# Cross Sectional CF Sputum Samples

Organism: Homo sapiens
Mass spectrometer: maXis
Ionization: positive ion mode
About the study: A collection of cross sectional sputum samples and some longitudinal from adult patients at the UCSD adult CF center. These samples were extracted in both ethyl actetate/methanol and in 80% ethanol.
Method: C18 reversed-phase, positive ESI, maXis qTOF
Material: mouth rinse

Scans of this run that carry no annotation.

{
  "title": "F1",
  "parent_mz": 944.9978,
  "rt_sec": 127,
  "x": [944.9877, 134.9881, 609.5546, 630.6718, 943.1161, 419.8516, 368.1024, 451.9372, 616.5734, 540.9838, 649.8002, 714.7287, 324.7262, 818.0538, 941.9566, 560.0223, 745.6138, 537.0699],
  "intensity": [1.00, 0.51, 0.44, 0.38, 0.37, 0.36, 0.35, 0.34, 0.34, 0.32, 0.32, 0.32, 0.31, 0.31, 0.31, 0.30, 0.30, 0.28]
}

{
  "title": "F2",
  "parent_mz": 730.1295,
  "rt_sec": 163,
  "x": [244.1204, 155.0696, 127.0699, 252.1235, 155.0478, 331.1533, 602.1808, 175.0265, 219.8357, 98.0412, 481.7291, 226.1077, 167.1067, 185.0773, 245.1251, 591.5981, 297.1537, 153.0491],
  "intensity": [1.00, 0.31, 0.28, 0.23, 0.19, 0.18, 0.17, 0.16, 0.16, 0.16, 0.16, 0.15, 0.15, 0.15, 0.15, 0.14, 0.14, 0.14]
}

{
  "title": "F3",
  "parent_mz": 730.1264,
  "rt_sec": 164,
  "x": [244.1196, 155.0700, 127.0715, 147.0682, 608.3137, 331.1593, 84.0775, 537.3143, 199.1026, 252.1209, 275.1363, 607.8186, 157.0819, 129.0865, 227.0957, 283.1273, 333.1739, 152.1135],
  "intensity": [1.00, 0.48, 0.27, 0.19, 0.18, 0.18, 0.17, 0.17, 0.17, 0.16, 0.16, 0.16, 0.15, 0.15, 0.15, 0.14, 0.14, 0.14]
}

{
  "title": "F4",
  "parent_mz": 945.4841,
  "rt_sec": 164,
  "x": [244.1172, 933.8417, 157.0894, 112.0367, 168.0306, 389.1317, 436.9636, 520.1824, 486.2556, 766.9506, 695.3630, 394.0687, 204.0845, 297.1417, 694.3893, 347.7056, 767.2920, 821.5432],
  "intensity": [1.00, 0.99, 0.82, 0.81, 0.79, 0.71, 0.69, 0.67, 0.66, 0.65, 0.64, 0.61, 0.56, 0.55, 0.55, 0.54, 0.54, 0.54]
}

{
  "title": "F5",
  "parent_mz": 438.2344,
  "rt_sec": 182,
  "x": [438.2339, 141.1519, 149.1198, 259.9783, 82.9818, 340.0017, 290.1924, 296.8988, 207.0863, 337.2617, 352.1536, 281.8980, 303.7787, 427.4545, 228.1127],
  "intensity": [1.00, 0.66, 0.56, 0.52, 0.50, 0.45, 0.41, 0.41, 0.40, 0.40, 0.40, 0.38, 0.38, 0.38, 0.36]
}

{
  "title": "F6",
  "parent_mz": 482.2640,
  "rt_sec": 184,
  "x": [482.2615, 218.0767, 115.0749, 192.0274, 472.2863, 113.9855, 363.1384, 231.1190, 467.7480, 110.0548, 346.3504, 357.9670, 325.0597, 150.9828, 337.1411, 383.8169, 294.1748, 379.9593],
  "intensity": [1.00, 0.13, 0.13, 0.12, 0.11, 0.10, 0.10, 0.09, 0.09, 0.09, 0.09, 0.09, 0.08, 0.08, 0.08, 0.08, 0.07, 0.07]
}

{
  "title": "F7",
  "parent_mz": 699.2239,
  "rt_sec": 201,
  "x": [160.0295, 350.1108, 161.0348, 129.0887, 114.0208, 191.0707, 412.4546, 208.0110, 192.0775, 372.1908, 195.1029, 141.0880, 336.0428, 98.0392, 394.0882, 296.8709, 314.9635, 229.0771],
  "intensity": [1.00, 0.21, 0.14, 0.11, 0.10, 0.08, 0.07, 0.07, 0.06, 0.06, 0.06, 0.06, 0.06, 0.06, 0.06, 0.05, 0.05, 0.05]
}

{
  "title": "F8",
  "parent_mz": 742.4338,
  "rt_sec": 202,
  "x": [211.1338, 528.3311, 524.3034, 311.2112, 425.2315, 282.2078, 423.2924, 312.1489, 394.0790, 310.2050, 213.1434, 426.2338, 529.3350, 184.1427, 203.9976, 538.3148, 215.0894, 525.3109],
  "intensity": [1.00, 0.72, 0.63, 0.59, 0.53, 0.50, 0.44, 0.43, 0.34, 0.28, 0.27, 0.25, 0.25, 0.19, 0.19, 0.19, 0.18, 0.18]
}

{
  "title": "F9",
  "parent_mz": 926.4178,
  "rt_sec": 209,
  "x": [922.0112, 923.0085, 924.0154, 267.1264, 777.3632, 185.9357, 636.3409, 186.0685, 644.0062, 923.1312, 340.1223, 809.2086, 329.8981, 355.0653, 483.4673, 838.7313, 248.9146, 668.6490],
  "intensity": [1.00, 0.55, 0.27, 0.16, 0.15, 0.09, 0.09, 0.08, 0.08, 0.08, 0.08, 0.08, 0.07, 0.07, 0.07, 0.07, 0.07, 0.07]
}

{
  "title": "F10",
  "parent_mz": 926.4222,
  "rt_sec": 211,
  "x": [922.0123, 923.0118, 924.0032, 922.1500, 168.0229, 317.1762, 327.2029, 923.1206, 168.0513, 728.8176, 509.9055, 624.8795, 744.9143, 231.0554, 390.1756, 793.8445, 279.1342, 649.7094],
  "intensity": [1.00, 0.49, 0.19, 0.19, 0.09, 0.08, 0.08, 0.07, 0.07, 0.07, 0.07, 0.07, 0.07, 0.07, 0.07, 0.07, 0.06, 0.06]
}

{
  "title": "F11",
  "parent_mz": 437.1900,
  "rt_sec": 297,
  "x": [437.1899, 119.0717, 120.0783, 229.0712, 211.0355, 296.9086, 394.0449, 226.1230, 131.9689, 361.2351, 404.0320, 229.1795, 147.9638, 164.9293, 260.0901, 311.2980, 185.0042, 271.7765],
  "intensity": [1.00, 0.10, 0.10, 0.10, 0.09, 0.09, 0.09, 0.09, 0.08, 0.08, 0.08, 0.07, 0.07, 0.07, 0.07, 0.07, 0.07, 0.07]
}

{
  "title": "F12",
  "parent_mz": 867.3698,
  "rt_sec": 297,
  "x": [453.1664, 437.1938, 438.1944, 455.1533, 455.2056, 167.0296, 363.9568, 222.9415, 134.9825, 339.1440, 793.1273, 289.0316, 485.3616, 603.5425, 168.0228, 388.9198, 644.0160, 830.4269],
  "intensity": [1.00, 0.18, 0.13, 0.12, 0.12, 0.11, 0.11, 0.11, 0.10, 0.10, 0.10, 0.09, 0.09, 0.09, 0.09, 0.09, 0.09, 0.08]
}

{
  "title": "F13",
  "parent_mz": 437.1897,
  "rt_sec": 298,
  "x": [437.1907, 303.1094, 260.8890, 150.1264, 211.1221, 254.1546, 254.2814, 375.0074, 112.0683, 237.0406, 269.1055, 301.0128, 435.0208, 342.9474, 222.9296, 240.8789, 120.9666, 148.0630],
  "intensity": [1.00, 0.18, 0.12, 0.12, 0.11, 0.11, 0.11, 0.11, 0.10, 0.10, 0.09, 0.09, 0.09, 0.09, 0.09, 0.08, 0.08, 0.08]
}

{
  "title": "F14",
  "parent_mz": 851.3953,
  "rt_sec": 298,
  "x": [437.1896, 438.1907, 807.9888, 439.2311, 219.0464, 233.0176, 240.1297, 383.0069, 119.0673, 560.5964, 848.6740, 295.2599, 444.9659, 594.9001, 692.0380, 269.0175, 356.6777, 175.1264],
  "intensity": [1.00, 0.19, 0.11, 0.08, 0.08, 0.07, 0.07, 0.07, 0.07, 0.07, 0.07, 0.07, 0.07, 0.07, 0.07, 0.06, 0.06, 0.06]
}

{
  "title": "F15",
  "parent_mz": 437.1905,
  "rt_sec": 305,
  "x": [437.1894, 303.1124, 304.1146, 255.0778, 345.0492, 119.0652, 428.7744, 166.9808, 191.0615, 331.1776, 259.0973, 383.4546, 431.3387, 401.1602, 171.0385, 375.4080, 121.0739, 261.0667],
  "intensity": [1.00, 0.15, 0.04, 0.02, 0.02, 0.02, 0.02, 0.02, 0.02, 0.02, 0.02, 0.02, 0.02, 0.02, 0.02, 0.02, 0.02, 0.02]
}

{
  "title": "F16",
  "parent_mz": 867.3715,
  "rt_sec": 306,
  "x": [453.1633, 454.1686, 455.1627, 437.1904, 344.7501, 456.1679, 454.2562, 295.1848, 475.2370, 368.1445, 864.5168, 586.7633, 277.1779, 437.2545, 335.8718, 375.9513, 297.9030, 471.1850],
  "intensity": [1.00, 0.31, 0.12, 0.08, 0.05, 0.05, 0.04, 0.04, 0.04, 0.03, 0.03, 0.03, 0.03, 0.03, 0.03, 0.03, 0.03, 0.03]
}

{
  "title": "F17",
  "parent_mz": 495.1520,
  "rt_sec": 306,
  "x": [437.1887, 438.1943, 439.1953, 277.0688, 124.9637, 437.7202, 325.2388, 221.7884, 259.0941, 441.4839, 135.1004, 304.1180, 369.2629, 428.0626, 288.9337, 413.1213, 311.2498, 303.1136],
  "intensity": [1.00, 0.60, 0.22, 0.16, 0.12, 0.12, 0.12, 0.11, 0.11, 0.11, 0.10, 0.10, 0.08, 0.08, 0.08, 0.08, 0.07, 0.07]
}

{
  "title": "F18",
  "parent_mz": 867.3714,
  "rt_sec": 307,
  "x": [453.1641, 454.1660, 455.1646, 437.1886, 438.4942, 438.1882, 209.2287, 407.1670, 801.3561, 452.8422, 452.6688, 430.4103, 448.5123, 269.0078, 391.2679, 454.0708, 457.1726, 302.1522],
  "intensity": [1.00, 0.33, 0.13, 0.03, 0.03, 0.03, 0.03, 0.03, 0.03, 0.02, 0.02, 0.02, 0.02, 0.02, 0.02, 0.02, 0.02, 0.02]
}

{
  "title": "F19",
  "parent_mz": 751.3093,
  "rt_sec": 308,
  "x": [437.1893, 438.1927, 337.0995, 439.1869, 437.3045, 437.2487, 440.1937, 117.0755, 374.4458, 337.9152, 335.1581, 436.4734, 184.0672, 385.0523, 119.0694, 338.1172, 532.1154, 337.1414],
  "intensity": [1.00, 0.45, 0.33, 0.07, 0.06, 0.06, 0.06, 0.06, 0.05, 0.05, 0.05, 0.05, 0.05, 0.05, 0.05, 0.05, 0.05, 0.05]
}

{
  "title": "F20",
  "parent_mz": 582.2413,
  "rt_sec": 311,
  "x": [437.1895, 438.1891, 439.1836, 338.1015, 277.8138, 211.0298, 245.0312, 423.8981, 443.8554, 337.0934, 165.1004, 261.0240, 134.9941, 403.0298, 464.9917, 413.8084, 375.2886, 422.3932],
  "intensity": [1.00, 0.36, 0.15, 0.14, 0.14, 0.12, 0.12, 0.11, 0.11, 0.11, 0.11, 0.11, 0.10, 0.10, 0.10, 0.10, 0.09, 0.09]
}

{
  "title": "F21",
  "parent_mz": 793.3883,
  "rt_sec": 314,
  "x": [437.1957, 184.0594, 438.1972, 606.5543, 605.5477, 513.9130, 377.1705, 437.2680, 607.5543, 439.1973, 106.9463, 380.1763, 210.0376, 280.8474, 379.2659, 512.1300, 381.2895, 123.1016],
  "intensity": [1.00, 0.52, 0.39, 0.18, 0.17, 0.16, 0.16, 0.15, 0.15, 0.15, 0.14, 0.13, 0.13, 0.13, 0.13, 0.13, 0.12, 0.12]
}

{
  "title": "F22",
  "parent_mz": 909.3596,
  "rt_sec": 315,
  "x": [437.1903, 438.1890, 496.1480, 495.1516, 439.2025, 497.1438, 493.4667, 508.2008, 636.0699, 440.1941, 489.1265, 314.9424, 184.0644, 258.8093, 313.1492, 592.3284, 365.9278, 436.7640],
  "intensity": [1.00, 0.48, 0.32, 0.26, 0.25, 0.22, 0.15, 0.15, 0.14, 0.14, 0.14, 0.13, 0.13, 0.13, 0.13, 0.12, 0.12, 0.12]
}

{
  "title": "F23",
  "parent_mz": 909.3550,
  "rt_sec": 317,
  "x": [437.1879, 438.1930, 495.1447, 439.1975, 498.1423, 496.1564, 437.2529, 844.8788, 181.9826, 144.8820, 363.0015, 441.2038, 434.9004, 309.0746, 493.1556, 176.0563, 438.0901, 459.1785],
  "intensity": [1.00, 0.38, 0.24, 0.10, 0.10, 0.09, 0.08, 0.07, 0.06, 0.06, 0.06, 0.06, 0.06, 0.06, 0.05, 0.05, 0.05, 0.05]
}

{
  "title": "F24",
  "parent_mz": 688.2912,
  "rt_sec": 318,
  "x": [437.1878, 438.1922, 257.1201, 273.0659, 134.9881, 512.2150, 315.1258, 191.0147, 133.0721, 160.0962, 139.1417, 461.9828, 552.8336, 135.0749, 275.0762, 275.1395, 437.3582, 84.0283],
  "intensity": [1.00, 0.41, 0.12, 0.11, 0.11, 0.11, 0.10, 0.10, 0.10, 0.10, 0.09, 0.09, 0.09, 0.08, 0.08, 0.08, 0.08, 0.08]
}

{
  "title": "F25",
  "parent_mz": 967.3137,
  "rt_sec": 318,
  "x": [437.1904, 438.1982, 511.1183, 283.8368, 269.0598, 439.1951, 610.9246, 754.9848, 570.1252, 436.9634, 874.9105, 293.9734, 280.8304, 746.7052, 327.0049, 374.9227, 438.2692, 475.0547],
  "intensity": [1.00, 0.30, 0.18, 0.12, 0.11, 0.10, 0.10, 0.10, 0.10, 0.09, 0.09, 0.09, 0.08, 0.08, 0.08, 0.08, 0.08, 0.08]
}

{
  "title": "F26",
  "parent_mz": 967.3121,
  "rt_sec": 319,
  "x": [437.1902, 438.1978, 922.0090, 439.1954, 455.2225, 483.7293, 511.1131, 378.9018, 625.1475, 553.0729, 732.8046, 134.9848, 329.9919, 438.2859, 552.2029, 318.9309, 495.1409, 551.1243],
  "intensity": [1.00, 0.23, 0.12, 0.11, 0.10, 0.09, 0.09, 0.09, 0.09, 0.08, 0.08, 0.08, 0.08, 0.08, 0.08, 0.08, 0.08, 0.08]
}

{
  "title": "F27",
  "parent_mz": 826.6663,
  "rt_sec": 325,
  "x": [184.0620, 437.1902, 289.9143, 607.0246, 676.2885, 236.1416, 411.2766, 623.0070, 303.1161, 487.2159, 593.0494, 826.6743, 532.8582, 346.8497, 163.9961, 400.0221, 509.8602, 197.1409],
  "intensity": [1.00, 0.15, 0.13, 0.12, 0.12, 0.11, 0.11, 0.11, 0.10, 0.10, 0.10, 0.10, 0.10, 0.09, 0.09, 0.09, 0.09, 0.09]
}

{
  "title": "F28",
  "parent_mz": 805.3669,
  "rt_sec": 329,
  "x": [437.1870, 438.1891, 439.1922, 184.0620, 109.0870, 186.0714, 333.9112, 571.0566, 601.9276, 253.0057, 489.1402, 190.9051, 242.2015, 306.9468, 387.1658, 391.1855, 605.5666, 221.1702],
  "intensity": [1.00, 0.17, 0.13, 0.12, 0.10, 0.09, 0.08, 0.08, 0.08, 0.08, 0.08, 0.08, 0.08, 0.08, 0.08, 0.08, 0.08, 0.07]
}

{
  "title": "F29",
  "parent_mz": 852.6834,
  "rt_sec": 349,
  "x": [184.0598, 437.1833, 86.0801, 168.0510, 361.9718, 342.9433, 134.9870, 529.1929, 533.1423, 421.2291, 605.0909, 130.0346, 850.6639, 335.9187, 695.0789, 236.1780, 426.9974, 621.7517],
  "intensity": [1.00, 0.17, 0.16, 0.14, 0.12, 0.11, 0.11, 0.11, 0.11, 0.11, 0.11, 0.10, 0.10, 0.10, 0.10, 0.09, 0.09, 0.09]
}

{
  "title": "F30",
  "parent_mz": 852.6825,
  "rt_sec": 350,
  "x": [184.0628, 807.9999, 185.0567, 132.0442, 848.5402, 260.2278, 140.0554, 105.0954, 227.1583, 649.0397, 803.4329, 57.0815, 96.9046, 186.1008, 427.1947, 185.0906, 127.1331, 832.5471],
  "intensity": [1.00, 0.20, 0.19, 0.14, 0.13, 0.12, 0.12, 0.11, 0.10, 0.10, 0.10, 0.10, 0.10, 0.10, 0.10, 0.10, 0.09, 0.09]
}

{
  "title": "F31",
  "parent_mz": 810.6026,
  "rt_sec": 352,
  "x": [184.0601, 419.1759, 207.9835, 469.9690, 339.2986, 366.1409, 173.0360, 688.2156, 136.0680, 403.9043, 176.0618, 243.0778, 263.1209, 264.2619, 340.2954, 245.1184, 808.5527, 215.0195],
  "intensity": [1.00, 0.21, 0.17, 0.13, 0.13, 0.12, 0.11, 0.11, 0.11, 0.11, 0.11, 0.11, 0.10, 0.10, 0.10, 0.10, 0.10, 0.10]
}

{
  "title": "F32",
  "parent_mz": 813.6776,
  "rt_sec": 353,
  "x": [184.0605, 185.0618, 419.1812, 810.5440, 397.1931, 119.0725, 131.0730, 265.1418, 422.9248, 370.9688, 207.9928, 247.1239, 140.0510, 204.0823, 726.5174, 135.1074, 457.0741, 571.2798],
  "intensity": [1.00, 0.25, 0.20, 0.14, 0.12, 0.11, 0.11, 0.10, 0.10, 0.10, 0.09, 0.09, 0.09, 0.09, 0.09, 0.09, 0.09, 0.09]
}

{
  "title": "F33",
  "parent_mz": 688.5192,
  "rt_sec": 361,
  "x": [133.0721, 177.1005, 89.0401, 503.3044, 504.3132, 350.8965, 221.1342, 175.0841, 251.0925, 449.2527, 372.2288, 281.3000, 104.9772, 337.1111, 467.1969, 280.8301, 353.2951, 309.0254],
  "intensity": [1.00, 0.54, 0.51, 0.47, 0.24, 0.20, 0.18, 0.17, 0.16, 0.16, 0.16, 0.16, 0.15, 0.15, 0.15, 0.15, 0.15, 0.14]
}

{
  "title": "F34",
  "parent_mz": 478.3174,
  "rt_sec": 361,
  "x": [478.3156, 449.2780, 190.0349, 450.1760, 230.9674, 405.2231, 337.0928, 419.1914, 156.1238, 193.9852, 259.1608, 476.2985, 198.8498, 322.1480, 334.3501, 338.1010, 202.0275, 319.1755],
  "intensity": [1.00, 0.16, 0.15, 0.14, 0.11, 0.11, 0.10, 0.10, 0.09, 0.09, 0.09, 0.09, 0.08, 0.08, 0.08, 0.08, 0.08, 0.08]
}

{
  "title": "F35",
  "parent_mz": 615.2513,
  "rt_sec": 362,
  "x": [337.0984, 338.1006, 301.1343, 133.0696, 233.1084, 309.1897, 339.1170, 339.1582, 133.9679, 136.1791, 234.2449, 351.0232, 200.1021, 211.0208, 396.2850, 309.1442, 213.0356, 216.9093],
  "intensity": [1.00, 0.29, 0.13, 0.11, 0.09, 0.09, 0.09, 0.09, 0.08, 0.08, 0.08, 0.08, 0.08, 0.08, 0.08, 0.08, 0.07, 0.07]
}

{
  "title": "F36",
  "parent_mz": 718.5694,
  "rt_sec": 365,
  "x": [184.0607, 419.1783, 441.2242, 185.0644, 319.1521, 225.1044, 405.1749, 124.9856, 580.6003, 86.0746, 176.0535, 216.9122, 290.9506, 339.2852, 351.1683, 648.3405, 337.0989, 320.1600],
  "intensity": [1.00, 0.20, 0.16, 0.16, 0.15, 0.12, 0.12, 0.12, 0.11, 0.11, 0.11, 0.10, 0.10, 0.10, 0.10, 0.10, 0.09, 0.09]
}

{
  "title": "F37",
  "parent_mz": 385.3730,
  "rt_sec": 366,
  "x": [324.3163, 325.3245, 323.8914, 193.0973, 351.1794, 149.0053, 160.1186, 249.2466, 140.1470, 326.3290, 122.0469, 184.9633, 324.2779, 160.0180, 206.8825, 119.0693, 322.2620],
  "intensity": [1.00, 0.34, 0.13, 0.13, 0.12, 0.12, 0.12, 0.11, 0.11, 0.11, 0.10, 0.10, 0.10, 0.09, 0.09, 0.09, 0.06]
}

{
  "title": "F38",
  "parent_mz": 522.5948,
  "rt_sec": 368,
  "x": [522.5947, 247.1111, 328.0662, 369.3123, 207.1746, 233.0206, 395.2532, 122.8853, 235.1162, 229.2186, 204.9117, 126.0371, 301.1230, 126.9987, 225.0331, 105.9697, 144.9204, 213.0009],
  "intensity": [1.00, 0.12, 0.10, 0.10, 0.10, 0.10, 0.10, 0.10, 0.10, 0.09, 0.09, 0.09, 0.09, 0.09, 0.08, 0.08, 0.08, 0.08]
}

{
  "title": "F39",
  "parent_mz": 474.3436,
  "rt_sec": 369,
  "x": [474.3420, 389.1863, 458.2218, 345.2299, 95.0115, 199.0703, 390.1949, 94.9921, 316.7760, 403.2490, 109.1014, 96.9046, 241.2215, 270.9511, 205.0682, 142.9241, 416.2219, 210.2045],
  "intensity": [1.00, 0.48, 0.44, 0.41, 0.38, 0.36, 0.35, 0.34, 0.34, 0.33, 0.30, 0.30, 0.30, 0.30, 0.29, 0.26, 0.26, 0.26]
}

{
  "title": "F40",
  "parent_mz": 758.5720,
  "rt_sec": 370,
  "x": [184.0629, 758.5715, 185.0717, 339.2827, 317.3174, 77.0736, 704.6450, 206.8790, 513.3445, 204.0729, 239.2585, 90.0845, 340.2957, 571.4695, 421.3230, 248.8923, 254.8362, 302.9886],
  "intensity": [1.00, 0.27, 0.24, 0.19, 0.14, 0.14, 0.12, 0.11, 0.11, 0.11, 0.11, 0.10, 0.10, 0.10, 0.10, 0.10, 0.10, 0.10]
}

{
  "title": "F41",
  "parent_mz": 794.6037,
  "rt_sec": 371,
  "x": [184.0616, 605.5441, 185.0650, 194.9917, 606.5521, 607.5875, 120.9534, 608.5090, 124.9867, 86.0762, 165.1510, 265.2546, 307.9327, 391.8574, 262.2392, 416.8546, 111.1000, 270.3100],
  "intensity": [1.00, 0.21, 0.11, 0.11, 0.09, 0.08, 0.07, 0.07, 0.07, 0.06, 0.06, 0.06, 0.06, 0.06, 0.06, 0.06, 0.06, 0.06]
}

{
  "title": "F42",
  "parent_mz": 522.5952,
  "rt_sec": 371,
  "x": [522.5939, 270.3077, 127.0502, 296.2305, 321.0857, 345.2371, 244.1821, 187.9006, 222.9769, 235.1252, 80.9278, 229.1041, 149.0467, 520.5721, 284.8523, 441.0700, 272.9672, 176.0483],
  "intensity": [1.00, 0.16, 0.07, 0.07, 0.06, 0.06, 0.06, 0.06, 0.06, 0.06, 0.06, 0.06, 0.05, 0.05, 0.05, 0.05, 0.05, 0.05]
}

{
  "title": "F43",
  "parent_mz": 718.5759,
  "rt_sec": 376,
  "x": [184.0617, 185.0703, 99.8905, 227.1163, 239.0309, 270.3057, 124.9834, 119.0694, 186.0682, 402.9652, 605.5554, 235.0489, 314.9949, 339.1179, 241.0823, 318.0010, 177.0997, 183.1725],
  "intensity": [1.00, 0.20, 0.10, 0.10, 0.09, 0.08, 0.08, 0.08, 0.08, 0.08, 0.08, 0.07, 0.07, 0.07, 0.07, 0.07, 0.07, 0.07]
}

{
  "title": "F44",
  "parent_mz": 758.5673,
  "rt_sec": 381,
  "x": [184.0617, 339.2814, 758.5757, 181.8434, 107.0655, 138.0348, 345.2413, 173.1040, 362.9186, 203.1654, 288.9676, 494.4743, 313.2549, 464.2805, 326.8362, 355.2677, 284.9970, 341.2746],
  "intensity": [1.00, 0.17, 0.12, 0.09, 0.09, 0.08, 0.08, 0.08, 0.08, 0.08, 0.07, 0.07, 0.07, 0.07, 0.07, 0.07, 0.06, 0.06]
}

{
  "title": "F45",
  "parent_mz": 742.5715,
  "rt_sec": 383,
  "x": [184.0620, 185.0706, 742.5712, 337.2687, 604.5414, 603.5295, 317.0310, 265.2971, 325.2747, 740.5587, 146.9716, 536.5405, 162.0315, 282.2717, 374.3419, 88.0506, 601.5372, 284.9030],
  "intensity": [1.00, 0.15, 0.13, 0.10, 0.10, 0.10, 0.09, 0.08, 0.08, 0.08, 0.08, 0.08, 0.08, 0.08, 0.08, 0.07, 0.07, 0.07]
}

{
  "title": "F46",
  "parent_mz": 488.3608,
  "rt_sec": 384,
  "x": [488.3616, 305.1499, 107.0656, 330.8811, 133.0493, 156.0844, 251.0364, 135.0819, 159.0416, 160.0914, 284.9132, 301.2303, 254.2721, 371.0990, 467.2323, 245.0158, 388.4420, 291.1888],
  "intensity": [1.00, 0.19, 0.14, 0.14, 0.14, 0.14, 0.13, 0.12, 0.12, 0.12, 0.11, 0.11, 0.11, 0.11, 0.11, 0.11, 0.11, 0.10]
}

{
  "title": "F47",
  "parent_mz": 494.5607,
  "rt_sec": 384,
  "x": [494.5630, 320.0861, 313.1038, 319.1585, 392.2715, 121.0849, 249.1438, 294.9254, 388.9868, 167.0477, 237.0990, 317.6721, 254.8589, 291.2193, 156.1167, 385.2320, 349.2199, 439.3274],
  "intensity": [1.00, 0.16, 0.14, 0.11, 0.11, 0.11, 0.11, 0.10, 0.10, 0.10, 0.10, 0.10, 0.10, 0.10, 0.10, 0.10, 0.09, 0.09]
}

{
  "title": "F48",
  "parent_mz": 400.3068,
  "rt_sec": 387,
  "x": [400.3050, 285.2855, 341.3478, 278.1219, 311.2972, 107.0346, 343.1573, 217.0941, 109.0911, 231.0583, 316.1855, 120.0696, 340.3568, 331.1268, 367.0276, 387.0402, 232.1051, 338.3463],
  "intensity": [1.00, 0.26, 0.25, 0.24, 0.22, 0.21, 0.21, 0.20, 0.20, 0.20, 0.19, 0.18, 0.17, 0.17, 0.16, 0.14, 0.13, 0.13]
}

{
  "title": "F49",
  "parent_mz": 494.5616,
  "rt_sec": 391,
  "x": [494.5650, 245.2586, 85.0834, 398.1877, 460.0327, 293.2005, 164.9141, 333.0472, 426.7929, 491.5834, 134.0073, 205.0742, 271.2690, 307.1071, 409.2317, 242.2789, 196.8788, 252.8698],
  "intensity": [1.00, 0.11, 0.10, 0.09, 0.09, 0.09, 0.09, 0.08, 0.08, 0.08, 0.07, 0.07, 0.07, 0.07, 0.07, 0.06, 0.06, 0.06]
}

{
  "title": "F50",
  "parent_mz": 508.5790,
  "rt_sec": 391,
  "x": [508.5799, 491.3498, 102.0343, 171.1062, 492.5447, 268.0176, 227.1258, 284.3230, 321.2324, 346.0620, 140.0674, 191.0672, 193.0647, 397.9458, 471.2673, 168.0230, 153.0172, 430.8189],
  "intensity": [1.00, 0.16, 0.15, 0.14, 0.13, 0.13, 0.12, 0.11, 0.11, 0.11, 0.11, 0.10, 0.10, 0.09, 0.09, 0.09, 0.09, 0.09]
}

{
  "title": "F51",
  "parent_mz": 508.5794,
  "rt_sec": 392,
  "x": [508.5795, 256.2891, 195.1059, 404.1642, 266.8505, 501.8441, 80.9280, 377.3095, 391.2090, 353.2734, 284.2927, 176.0548, 268.2878, 294.1407, 435.6724, 471.3276, 480.8702, 283.1609],
  "intensity": [1.00, 0.19, 0.13, 0.12, 0.11, 0.11, 0.10, 0.10, 0.10, 0.10, 0.09, 0.09, 0.09, 0.08, 0.08, 0.08, 0.08, 0.07]
}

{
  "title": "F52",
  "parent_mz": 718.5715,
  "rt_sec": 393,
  "x": [184.0621, 185.0659, 177.1013, 177.8495, 52.0401, 86.0784, 400.1814, 417.2327, 177.0021, 718.5693, 614.5713, 503.3253, 88.9072, 286.2973, 89.0384, 185.0936, 133.0713, 175.0161],
  "intensity": [1.00, 0.13, 0.10, 0.08, 0.07, 0.07, 0.07, 0.06, 0.06, 0.06, 0.06, 0.06, 0.06, 0.06, 0.06, 0.06, 0.05, 0.05]
}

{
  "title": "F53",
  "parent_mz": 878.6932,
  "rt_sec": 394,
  "x": [184.0624, 185.0630, 605.5504, 821.5051, 522.5883, 874.6641, 402.2361, 817.6027, 468.9611, 876.6746, 117.8599, 142.1172, 745.9617, 783.1437, 249.0276, 648.7166, 790.5657, 242.2788],
  "intensity": [1.00, 0.11, 0.10, 0.08, 0.07, 0.06, 0.05, 0.05, 0.05, 0.05, 0.05, 0.05, 0.05, 0.05, 0.05, 0.05, 0.05, 0.05]
}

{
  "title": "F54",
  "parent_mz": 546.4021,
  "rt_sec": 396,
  "x": [119.0694, 546.4028, 133.0527, 263.1174, 120.0761, 217.0883, 135.0639, 91.0307, 129.0336, 159.0741, 423.1902, 226.9458, 391.1852, 506.0251, 120.9513, 210.1469, 259.1004, 264.1198],
  "intensity": [1.00, 0.99, 0.29, 0.24, 0.22, 0.14, 0.14, 0.12, 0.12, 0.12, 0.12, 0.10, 0.10, 0.10, 0.10, 0.10, 0.10, 0.10]
}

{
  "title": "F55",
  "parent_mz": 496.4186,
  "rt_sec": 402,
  "x": [494.5648, 283.1690, 168.0320, 265.2068, 133.0707, 494.6555, 329.1841, 151.0856, 89.0386, 353.0646, 369.2215, 381.7132, 218.1210, 89.8735, 242.2863, 243.2703, 270.3075, 494.5060],
  "intensity": [1.00, 0.11, 0.08, 0.07, 0.07, 0.06, 0.06, 0.06, 0.06, 0.06, 0.06, 0.06, 0.06, 0.05, 0.05, 0.05, 0.05, 0.05]
}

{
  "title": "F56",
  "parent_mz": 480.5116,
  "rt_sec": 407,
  "x": [480.5098, 256.2581, 337.0947, 80.9280, 342.2967, 228.2283, 361.1677, 89.0611, 214.2363, 229.2190, 343.2831, 123.0311, 254.0632, 377.8506, 184.8721, 198.8477, 197.0966, 162.0368],
  "intensity": [1.00, 0.31, 0.21, 0.20, 0.18, 0.14, 0.14, 0.13, 0.13, 0.13, 0.13, 0.13, 0.13, 0.13, 0.12, 0.12, 0.11, 0.11]
}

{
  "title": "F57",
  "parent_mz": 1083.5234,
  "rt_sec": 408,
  "x": [553.2539, 554.2590, 555.2632, 531.2852, 552.1761, 550.6310, 823.6372, 119.0708, 746.4952, 970.4992, 533.3002, 537.7440, 556.2690, 849.6028, 945.2930, 233.1638, 625.5118, 875.7007],
  "intensity": [1.00, 0.49, 0.15, 0.11, 0.07, 0.07, 0.07, 0.07, 0.06, 0.06, 0.05, 0.05, 0.05, 0.05, 0.05, 0.05, 0.05, 0.05]
}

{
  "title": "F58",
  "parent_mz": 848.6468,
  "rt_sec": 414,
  "x": [184.0611, 848.6490, 146.9680, 789.5800, 665.5885, 790.5803, 519.2668, 164.9774, 791.5983, 97.0809, 792.6102, 125.1182, 790.6772, 86.0772, 109.0828, 184.1211, 339.2832, 253.2016],
  "intensity": [1.00, 0.35, 0.25, 0.14, 0.12, 0.12, 0.10, 0.10, 0.10, 0.09, 0.09, 0.08, 0.08, 0.07, 0.07, 0.07, 0.07, 0.07]
}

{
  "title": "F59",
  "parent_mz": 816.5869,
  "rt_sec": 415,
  "x": [184.0624, 757.5178, 633.5140, 758.5170, 816.5854, 185.0634, 759.5231, 124.9837, 86.0766, 311.1789, 137.0787, 114.0491, 147.0487, 631.6758, 630.5471, 49.0097, 635.5246, 776.5762],
  "intensity": [1.00, 0.18, 0.11, 0.10, 0.10, 0.09, 0.09, 0.08, 0.07, 0.06, 0.06, 0.05, 0.05, 0.05, 0.05, 0.05, 0.05, 0.05]
}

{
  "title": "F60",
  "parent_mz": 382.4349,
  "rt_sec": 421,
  "x": [382.4357, 109.0835, 87.9610, 158.1727, 190.0132, 339.3711, 132.0763, 149.9584, 179.0738, 338.2989, 103.0348, 304.2498, 175.0476, 284.0747, 176.0591, 322.3448, 324.3287, 242.2818],
  "intensity": [1.00, 0.10, 0.07, 0.06, 0.06, 0.05, 0.05, 0.05, 0.05, 0.05, 0.05, 0.05, 0.04, 0.04, 0.04, 0.04, 0.04, 0.04]
}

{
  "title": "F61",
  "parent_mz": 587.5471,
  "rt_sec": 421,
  "x": [587.5493, 116.0687, 121.0476, 175.1396, 117.0734, 313.2760, 144.0554, 174.0416, 399.3148, 547.2997, 524.5850, 455.4008, 197.0712, 473.1201, 233.0177, 501.1093, 123.0309, 176.0617],
  "intensity": [1.00, 0.20, 0.16, 0.15, 0.15, 0.14, 0.14, 0.14, 0.14, 0.14, 0.14, 0.13, 0.13, 0.12, 0.12, 0.12, 0.12, 0.12]
}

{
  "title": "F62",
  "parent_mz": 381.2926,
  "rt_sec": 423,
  "x": [214.2505, 227.1166, 242.2718, 233.1330, 158.1827, 338.1673, 109.0856, 279.1540, 317.9094, 324.3108, 200.8512, 381.2894, 282.1280, 251.1275, 249.1436, 295.3351],
  "intensity": [1.00, 0.83, 0.81, 0.77, 0.70, 0.70, 0.69, 0.69, 0.61, 0.61, 0.60, 0.57, 0.54, 0.51, 0.40, 0.36]
}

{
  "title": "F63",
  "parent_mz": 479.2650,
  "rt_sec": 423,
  "x": [479.2658, 256.2573, 137.1253, 116.0901, 228.2234, 254.2339, 435.9128, 123.0243, 296.3232, 318.1930, 215.0486, 90.9567, 279.0809, 423.3571, 226.2366, 444.3832, 225.0302, 257.2637],
  "intensity": [1.00, 0.17, 0.16, 0.14, 0.13, 0.13, 0.12, 0.12, 0.12, 0.12, 0.11, 0.11, 0.10, 0.10, 0.10, 0.10, 0.10, 0.10]
}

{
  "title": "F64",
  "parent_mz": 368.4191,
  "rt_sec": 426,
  "x": [368.4190, 324.3243, 323.0161, 83.0542, 172.1557, 201.1922, 200.1840, 160.0661, 141.0597, 145.0593, 132.9689, 94.0604, 268.2518, 259.1004, 131.0706, 188.0970, 183.0705, 325.9418],
  "intensity": [1.00, 0.11, 0.11, 0.10, 0.10, 0.10, 0.09, 0.09, 0.09, 0.09, 0.09, 0.08, 0.08, 0.07, 0.07, 0.07, 0.07, 0.07]
}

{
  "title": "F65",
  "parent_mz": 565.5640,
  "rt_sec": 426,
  "x": [310.3006, 327.3310, 282.2701, 299.2972, 563.3947, 311.3077, 464.4987, 204.1242, 285.2923, 170.9163, 219.1376, 185.1232, 268.2978, 494.5934, 168.0331, 328.3328, 419.1798, 154.9958],
  "intensity": [1.00, 0.63, 0.54, 0.26, 0.24, 0.23, 0.22, 0.20, 0.18, 0.17, 0.17, 0.17, 0.17, 0.17, 0.16, 0.16, 0.16, 0.15]
}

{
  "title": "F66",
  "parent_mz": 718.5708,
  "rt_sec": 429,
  "x": [184.0609, 185.0643, 577.5139, 718.5756, 224.1184, 309.2947, 283.2776, 296.9838, 421.2700, 104.0879, 165.1028, 267.1489, 230.9856, 519.2663, 109.0868, 117.0754, 294.3210, 578.5047],
  "intensity": [1.00, 0.14, 0.12, 0.11, 0.10, 0.10, 0.09, 0.09, 0.09, 0.09, 0.09, 0.09, 0.08, 0.08, 0.08, 0.08, 0.08, 0.08]
}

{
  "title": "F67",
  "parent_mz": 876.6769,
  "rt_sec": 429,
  "x": [184.0607, 876.6841, 874.6594, 603.5355, 519.2844, 104.0930, 659.5195, 183.9267, 86.0739, 735.8207, 816.5720, 818.6030, 873.7226, 874.5865, 524.5981, 146.9661, 807.6249, 329.0029],
  "intensity": [1.00, 0.19, 0.19, 0.14, 0.13, 0.13, 0.13, 0.12, 0.12, 0.12, 0.12, 0.12, 0.11, 0.11, 0.11, 0.11, 0.11, 0.10]
}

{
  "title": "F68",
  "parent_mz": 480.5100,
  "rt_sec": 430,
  "x": [480.5094, 256.2517, 228.2231, 257.2561, 102.0522, 99.9621, 464.5162, 215.1650, 88.0579, 76.9619, 368.3692, 107.0695, 149.0152, 64.9128, 312.3193, 423.2227, 111.1021, 184.8797],
  "intensity": [1.00, 0.20, 0.12, 0.09, 0.08, 0.08, 0.07, 0.07, 0.06, 0.06, 0.06, 0.05, 0.05, 0.05, 0.05, 0.05, 0.05, 0.05]
}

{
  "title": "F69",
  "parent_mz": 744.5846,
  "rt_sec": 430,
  "x": [184.0621, 603.5410, 86.0783, 277.0982, 491.3666, 126.9965, 138.1234, 357.3348, 440.2230, 185.0634, 175.0527, 263.2285, 308.3062, 125.0791, 216.9170, 443.0010, 203.0558, 87.0273],
  "intensity": [1.00, 0.18, 0.13, 0.10, 0.10, 0.09, 0.08, 0.08, 0.08, 0.08, 0.08, 0.08, 0.08, 0.08, 0.08, 0.08, 0.08, 0.08]
}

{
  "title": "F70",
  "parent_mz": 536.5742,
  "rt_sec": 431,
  "x": [536.5770, 282.2738, 534.5576, 438.4905, 281.2930, 435.1293, 522.5751, 136.9881, 421.0792, 449.8947, 407.1593, 134.0074, 245.1342, 299.2988, 218.1150, 177.1055, 320.9084, 150.1169],
  "intensity": [1.00, 0.33, 0.10, 0.08, 0.08, 0.08, 0.07, 0.07, 0.06, 0.06, 0.06, 0.06, 0.06, 0.06, 0.06, 0.06, 0.06, 0.06]
}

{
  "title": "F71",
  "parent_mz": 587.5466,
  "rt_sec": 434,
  "x": [587.5472, 585.4741, 184.8779, 150.1070, 163.0962, 467.3051, 107.9478, 242.8379, 275.0902, 522.1475, 196.8536, 301.8067, 341.2084, 584.5628, 583.4551, 117.0712, 208.8895, 459.5209],
  "intensity": [1.00, 0.16, 0.13, 0.09, 0.09, 0.09, 0.08, 0.08, 0.08, 0.07, 0.07, 0.07, 0.07, 0.07, 0.07, 0.07, 0.07, 0.06]
}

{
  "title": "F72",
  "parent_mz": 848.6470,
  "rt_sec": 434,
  "x": [184.0611, 848.6439, 216.9156, 265.2485, 522.5960, 184.1022, 444.7103, 290.7207, 789.5840, 794.5924, 140.9464, 104.0910, 207.1919, 521.8658, 210.0346, 357.0910, 200.1109, 299.1395],
  "intensity": [1.00, 0.51, 0.29, 0.20, 0.19, 0.18, 0.18, 0.18, 0.18, 0.18, 0.16, 0.16, 0.15, 0.15, 0.15, 0.15, 0.14, 0.14]
}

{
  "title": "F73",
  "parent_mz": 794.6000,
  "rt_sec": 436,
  "x": [184.0622, 185.0652, 177.1069, 177.0780, 794.6064, 341.3000, 606.5515, 339.2794, 144.0625, 792.5745, 753.5272, 173.0675, 87.0236, 340.3825, 268.2647, 302.9957, 189.0224, 448.3142],
  "intensity": [1.00, 0.14, 0.13, 0.12, 0.11, 0.11, 0.11, 0.10, 0.10, 0.10, 0.09, 0.09, 0.09, 0.09, 0.08, 0.08, 0.08, 0.08]
}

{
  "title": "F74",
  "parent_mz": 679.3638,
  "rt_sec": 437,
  "x": [509.1808, 621.3109, 279.1083, 643.2916, 565.2582, 510.1824, 271.1997, 453.1191, 223.0448, 622.3153, 336.1704, 241.0551, 335.1691, 644.2928, 213.1590, 375.2003, 193.0317, 223.0813],
  "intensity": [1.00, 0.77, 0.59, 0.44, 0.41, 0.36, 0.34, 0.30, 0.27, 0.22, 0.20, 0.20, 0.19, 0.16, 0.16, 0.16, 0.15, 0.14]
}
